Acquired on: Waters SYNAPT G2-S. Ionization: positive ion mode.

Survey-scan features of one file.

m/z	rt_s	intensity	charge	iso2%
596.2091	245	2.8e3	-	-
834.2254	245	2.7e3	-	-
798.3116	245	2.1e3	-	-
280.0965	245	2.1e3	-	-
320.9882	245	2.1e3	-	-
527.0909	245	1.9e3	-	-
460.2810	245	1.8e3	-	-
267.0590	245	1.6e3	-	-
778.5349	245	1.5e3	-	-
652.1655	245	1.5e3	-	-
177.0330	245	1.5e3	-	-
534.3289	245	1.3e3	-	-
547.2211	250	4.7e3	-	-
531.2466	250	3.8e3	-	-
181.1000	250	3.1e3	-	-
507.2470	250	2.4e3	-	-
576.3409	250	2.0e3	-	-
547.2889	250	1.7e3	-	-
220.1338	250	1.7e3	-	-
551.3880	250	1.4e3	-	-
787.6013	250	1.4e3	-	-
538.1636	250	1.2e3	-	-
571.3543	254	4.9e3	-	-
563.2204	254	3.9e3	-	-
125.0713	254	3.8e3	-	-
166.0733	254	3.2e3	-	-
538.2389	254	3.1e3	1	-
572.3700	254	2.8e3	-	-
670.3653	254	2.2e3	-	-
650.3884	254	1.7e3	-	-
646.3346	254	1.7e3	-	-
549.3701	254	1.4e3	-	-
781.1492	254	1.4e3	-	-
580.3035	254	1.3e3	-	-
179.0854	259	3.4e3	-	-
575.3540	259	3.0e3	-	-
277.1945	259	1.9e3	-	-
541.2762	259	1.8e3	-	-
167.0858	259	1.8e3	-	-
169.1003	263	4.2e3	-	-
254.1175	263	3.5e3	-	-
111.0561	263	2.4e3	-	-
408.2198	263	1.7e3	-	-
444.2566	263	1.6e3	-	-
321.2485	263	1.4e3	-	-
255.1738	263	1.4e3	-	-
421.2235	263	1.3e3	-	-
193.1009	263	1.3e3	-	-
263.1798	263	1.2e3	-	-
355.1769	263	9.5e2	-	-
185.0960	263	9.5e2	-	-
302.1412	263	8.1e2	-	-
500.2883	268	6.2e3	-	-
540.2869	268	4.9e3	-	-
198.9676	268	2.1e3	-	-
335.0063	268	1.4e3	-	-
200.9662	268	1.1e3	-	-
120.0197	271	5.9e3	-	-
584.2928	271	3.2e3	-	-
690.2839	271	2.9e3	-	-
501.2844	271	1.4e3	-	-
321.1316	271	1.0e3	-	-
483.3638	271	8.9e2	-	-
820.5213	275	3.7e3	-	-
159.0281	275	3.4e3	-	-
235.0137	275	3.3e3	-	-
602.2649	275	3.0e3	-	-
608.3068	275	3.0e3	-	-
137.1255	275	2.7e3	-	-
137.2990	275	2.2e3	-	-
779.1536	275	1.6e3	-	-
135.0668	275	1.6e3	-	-
846.5371	275	1.5e3	-	-
219.0369	275	1.3e3	-	-
137.2305	275	1.1e3	-	-
547.1861	280	4.5e3	-	-
465.2815	280	3.2e3	-	-
513.2983	280	3.1e3	-	-
137.3073	280	2.0e3	-	-
531.2114	280	1.5e3	-	-
274.2008	280	1.5e3	-	-
808.5067	280	1.4e3	-	-
586.2910	280	1.4e3	-	-
137.2173	280	1.3e3	-	-
779.1464	284	2.1e3	-	-
514.5337	289	2.8e3	-	-
116.1077	289	2.8e3	-	-
240.2686	289	2.4e3	-	-
518.2615	289	2.2e3	-	-
640.2937	289	2.0e3	-	-
201.1238	289	1.8e3	-	-
661.2666	289	1.6e3	-	-
551.6306	289	1.2e3	-	-
634.1975	289	9.2e2	-	-
670.3795	292	1.9e3	-	-
476.2745	292	1.9e3	-	-
494.2523	292	1.5e3	-	-
149.1078	292	1.3e3	-	-
666.1411	292	1.2e3	-	-
721.5046	297	5.0e3	-	-
580.3028	297	3.9e3	-	-
751.2303	297	3.4e3	-	-
324.3254	297	2.8e3	-	-
361.3654	297	2.5e3	-	-
546.2999	297	2.3e3	-	-
187.1093	297	2.2e3	-	-
342.2276	297	2.2e3	-	-
343.2965	297	2.0e3	-	-
348.3255	297	1.4e3	-	-
594.2849	297	1.4e3	-	-
527.3293	297	1.3e3	-	-
212.2375	297	1.2e3	-	-
368.4247	297	9.8e2	-	-
563.2632	301	3.7e3	-	-
530.3021	301	2.8e3	-	-
784.5855	301	2.8e3	1	-
296.2946	301	2.6e3	-	-
550.3852	301	2.3e3	-	-
548.3710	301	2.2e3	-	-
196.1134	301	1.6e3	-	-
371.3266	301	1.3e3	-	-
830.5668	301	1.1e3	-	-
332.2430	304	2.8e3	-	-
578.2870	304	2.2e3	-	-
810.5967	304	2.2e3	-	-
552.4011	304	2.1e3	-	-
135.0308	304	2.1e3	-	-
336.0708	304	1.8e3	-	-
135.1182	304	1.2e3	-	-
177.1275	304	1.1e3	-	-
389.2680	309	7.3e3	-	-
195.1138	309	7.1e3	-	-
631.3468	309	6.8e3	1	-
226.1802	309	6.5e3	-	-
209.1541	309	5.4e3	-	-
268.2635	309	5.1e3	1	-
760.5783	309	4.9e3	-	-
786.5967	309	4.4e3	1	-
808.5779	309	4.4e3	1	-
315.1342	309	3.6e3	-	-
139.0984	309	3.6e3	-	-
297.1234	309	3.5e3	-	-
314.1497	309	2.9e3	-	-
518.2240	309	2.5e3	-	-
341.2465	309	2.4e3	-	-
602.3440	309	2.3e3	-	-
310.2012	309	2.1e3	-	-
385.1726	309	1.8e3	-	-
343.2617	309	1.8e3	-	-
538.3859	309	1.7e3	-	-
486.3125	309	1.7e3	-	-
664.4551	309	1.7e3	-	-
186.1062	309	1.6e3	-	-
230.0955	309	1.5e3	-	-
201.1121	309	1.4e3	-	-
652.4115	309	1.4e3	-	-
341.0177	309	1.4e3	-	-
325.2126	309	1.2e3	-	-
252.1710	309	1.2e3	-	-
399.1265	313	6.7e3	-	-
120.0815	313	6.0e3	-	-
666.3831	313	5.8e3	1	20
687.3150	313	3.8e3	-	-
414.2996	313	3.3e3	-	-
314.1471	313	3.2e3	-	-
173.0713	313	2.7e3	-	-
613.3377	313	2.7e3	-	-
350.1233	313	2.6e3	-	-
413.3042	313	2.1e3	-	-
596.3364	313	2.0e3	-	-
308.1850	313	1.9e3	-	-
703.3054	313	1.9e3	-	-
652.4055	313	1.8e3	-	-
640.4030	313	1.8e3	-	-
614.3051	313	1.7e3	-	-
359.2577	313	1.6e3	-	-
429.0878	313	1.5e3	-	-
416.3021	313	1.4e3	-	-
206.1181	313	1.4e3	-	-
537.2735	313	1.2e3	-	-
229.1186	313	1.1e3	-	-
531.3098	313	1.1e3	-	-
346.3100	313	1.0e3	-	-
608.2368	318	6.7e3	1	-
508.3024	318	5.8e3	-	-
385.2730	318	5.6e3	-	-
835.2381	318	3.5e3	1	-
106.0504	318	3.2e3	-	-
241.2356	318	2.4e3	-	-
311.2364	318	1.9e3	-	-
475.2214	322	5.6e3	-	-
532.2792	322	5.4e3	-	-
844.5240	322	5.4e3	1	-
528.2711	322	5.2e3	-	-
459.2479	322	4.7e3	-	-
564.2676	322	4.3e3	-	-
688.3485	322	4.2e3	-	-
441.2386	322	3.2e3	-	-
568.2617	322	3.0e3	-	-
624.3144	322	2.3e3	-	-
258.1698	322	2.0e3	-	-
687.3049	322	2.0e3	-	-
285.3341	322	1.1e3	-	-
555.1700	327	4.0e3	-	-
211.1082	327	3.1e3	-	-
381.2513	327	2.5e3	-	-
193.0977	327	2.4e3	-	-
689.3421	327	1.8e3	-	-
133.1016	327	1.5e3	-	-
330.2268	327	1.4e3	-	-
375.3473	327	1.2e3	-	-
652.2671	327	1.0e3	-	-
277.1933	327	9.4e2	-	-
644.3743	330	4.3e3	-	-
642.3590	330	4.2e3	-	-
387.2518	330	3.5e3	-	-
627.2922	330	3.4e3	-	-
492.2769	330	2.3e3	-	-
665.3615	330	1.4e3	-	-
503.3018	330	1.4e3	-	-
151.0868	330	1.4e3	-	-
228.1449	330	1.2e3	-	-
246.1815	334	7.3e3	-	-
677.2443	334	4.8e3	-	-
287.2365	334	4.5e3	-	-
155.0107	334	3.7e3	-	-
363.2867	334	3.2e3	-	-
547.3276	334	3.1e3	-	-
314.0917	334	2.8e3	-	-
421.2701	334	2.6e3	-	-
601.3320	334	1.8e3	-	-
343.2948	334	1.7e3	-	-
515.5366	334	1.1e3	-	-
203.1793	334	1.0e3	-	-
427.3885	334	7.8e2	-	-
697.2140	339	5.0e3	1	-
681.2394	339	4.3e3	-	-
317.0630	339	3.9e3	-	-
685.3889	339	3.4e3	-	-
335.0728	339	3.2e3	-	-
160.1338	339	2.1e3	-	-
135.0924	339	2.0e3	-	-
599.5016	339	1.9e3	-	-
522.2784	339	1.8e3	-	-
439.2894	339	1.6e3	-	-
640.3473	339	1.5e3	-	-
835.2227	339	1.2e3	-	-
294.2053	339	9.2e2	-	-
269.2659	339	8.8e2	-	-
184.1702	339	8.4e2	-	-
541.2668	339	8.2e2	-	-
173.0924	343	7.1e3	-	-
374.2531	343	6.5e3	1	-
637.2723	343	5.8e3	1	-
263.1387	343	4.0e3	-	-
601.2751	343	1.4e3	-	-
532.3029	343	1.4e3	-	-
584.2670	343	9.5e2	-	-
327.1970	343	8.6e2	-	-
208.1698	347	5.8e3	-	-
579.2926	347	2.8e3	-	-
169.1339	347	2.7e3	-	-
633.3559	347	2.4e3	-	-
323.1961	347	2.1e3	-	-
406.3789	347	1.4e3	-	-
224.1288	347	1.2e3	-	-
539.3456	347	9.5e2	-	-
683.3841	347	9.0e2	-	-
426.3207	351	7.5e3	1	-
595.2834	351	5.5e3	-	-
213.1639	351	5.4e3	-	-
245.1538	351	5.2e3	-	-
337.2748	351	3.9e3	-	-
125.0715	351	3.6e3	-	-
199.1080	351	3.2e3	-	-
561.2768	351	3.1e3	-	-
230.2480	351	3.0e3	-	-
241.1950	351	3.0e3	-	-
261.1854	351	2.9e3	-	-
161.1075	351	2.9e3	-	-
259.1691	351	2.8e3	-	-
166.0866	351	2.5e3	-	-
273.1846	351	2.4e3	-	-
125.1082	351	2.4e3	-	-
239.1791	351	2.3e3	-	-
543.1645	351	2.1e3	-	-
149.0602	351	2.0e3	-	-
255.2101	351	1.9e3	-	-
334.3377	351	1.8e3	-	-
255.1739	351	1.8e3	-	-
147.1171	351	1.6e3	-	-
201.1634	351	1.5e3	-	-
287.1996	351	1.4e3	-	-
215.1791	351	1.4e3	-	-
570.2471	351	1.3e3	-	-
446.2698	351	1.2e3	-	-
129.0697	351	1.2e3	-	-
696.4299	351	9.3e2	-	-
629.3272	351	8.4e2	-	-
505.2082	356	5.3e3	-	-
116.0712	356	4.5e3	-	-
464.2758	356	4.1e3	-	-
181.0983	356	3.3e3	-	-
646.3344	356	2.8e3	-	-
187.1463	356	2.8e3	-	-
447.0914	356	2.5e3	-	-
137.0714	356	2.3e3	-	-
309.2173	356	2.3e3	-	-
647.3399	356	2.3e3	-	-
507.2046	356	2.2e3	-	-
319.1759	356	2.1e3	-	-
271.0604	356	2.0e3	-	-
703.3061	356	1.8e3	-	-
489.2333	356	1.7e3	-	-
448.3056	356	1.7e3	-	-
119.0863	356	1.6e3	-	-
175.1483	356	1.5e3	-	-
615.3495	356	1.4e3	-	-
372.2376	356	1.3e3	-	-
469.2320	356	1.3e3	-	-
121.1017	356	1.2e3	-	-
485.2077	356	1.2e3	-	-
222.1698	356	1.1e3	-	-
118.0659	356	1.0e3	-	-
666.3590	356	1.0e3	-	-
149.0241	356	8.6e2	-	-
580.3091	356	8.1e2	-	-
613.1833	356	7.8e2	-	-
608.3854	356	7.7e2	-	-
144.1022	356	6.9e2	-	-
304.2115	360	7.3e3	-	-
229.1551	360	4.2e3	-	-
560.2720	360	3.2e3	-	-
414.1509	360	3.0e3	-	-
682.3769	360	2.4e3	-	-
393.2394	360	2.4e3	-	-
258.2792	360	2.1e3	-	-
326.3781	360	2.0e3	-	-
428.1943	360	1.9e3	-	-
598.3338	360	1.9e3	-	-
472.2197	360	1.6e3	-	-
648.3224	360	1.6e3	-	-
441.2151	360	1.5e3	-	-
689.3251	360	1.4e3	-	-
377.9660	360	1.1e3	-	-
673.3470	360	1.0e3	-	-
194.1176	360	9.2e2	-	-
112.8964	360	8.8e2	-	-
297.2178	360	8.3e2	-	-
579.3284	360	6.4e2	-	-
445.2341	360	6.3e2	-	-
722.5079	363	2.8e3	-	-
551.3079	363	2.1e3	-	-
188.0710	363	1.2e3	-	-
341.2472	363	1.1e3	-	-
181.1703	363	1.0e3	-	-
780.1480	363	6.5e2	-	-
385.2733	368	6.7e3	-	-
302.1957	368	5.7e3	-	-
246.1237	368	5.5e3	-	-
141.0669	368	4.9e3	-	-
266.1390	368	3.5e3	-	-
127.1237	368	2.4e3	-	-
111.0560	368	1.8e3	-	-
358.1688	368	1.8e3	-	-
231.0856	368	1.7e3	-	-
365.1565	368	1.4e3	-	-
402.1576	368	1.4e3	-	-
109.0767	368	1.3e3	-	-
548.2976	368	1.3e3	-	-
409.1827	368	1.1e3	-	-
453.2104	368	1.0e3	-	-
368.4244	368	8.9e2	-	-
592.2623	372	6.2e3	1	-
420.1336	372	5.1e3	-	-
152.0575	372	4.0e3	-	-
625.3633	372	3.8e3	-	-
311.2395	372	1.2e3	-	-
352.2047	372	8.7e2	-	-
573.3040	372	7.3e2	-	-
528.2707	377	6.0e3	-	-
508.3022	377	5.9e3	-	-
645.3319	377	4.6e3	-	-
584.2359	377	4.5e3	-	-
153.0413	377	4.1e3	-	-
568.2628	377	3.8e3	-	-
106.0505	377	2.9e3	-	-
564.2682	377	2.9e3	-	-
544.2662	377	2.5e3	-	-
597.1055	377	2.3e3	-	-
627.2903	377	1.9e3	-	-
547.3546	377	1.6e3	-	-
537.1657	377	1.5e3	-	-
843.1947	380	5.7e3	-	-
681.2386	380	5.3e3	-	-
287.2365	380	5.2e3	-	-
363.2868	380	3.7e3	-	-
421.2710	380	3.6e3	-	-
635.1357	380	3.2e3	-	-
317.0631	380	3.0e3	-	-
